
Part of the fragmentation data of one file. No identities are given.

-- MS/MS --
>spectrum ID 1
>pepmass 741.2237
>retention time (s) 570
| Ion m/z | relative abundance |
| ----- | ----- |
| 287.0564 | 999 |
| 288.0585 | 183 |
| 449.1068 | 90 |
| 595.1656 | 79 |
| 741.2276 | 60 |
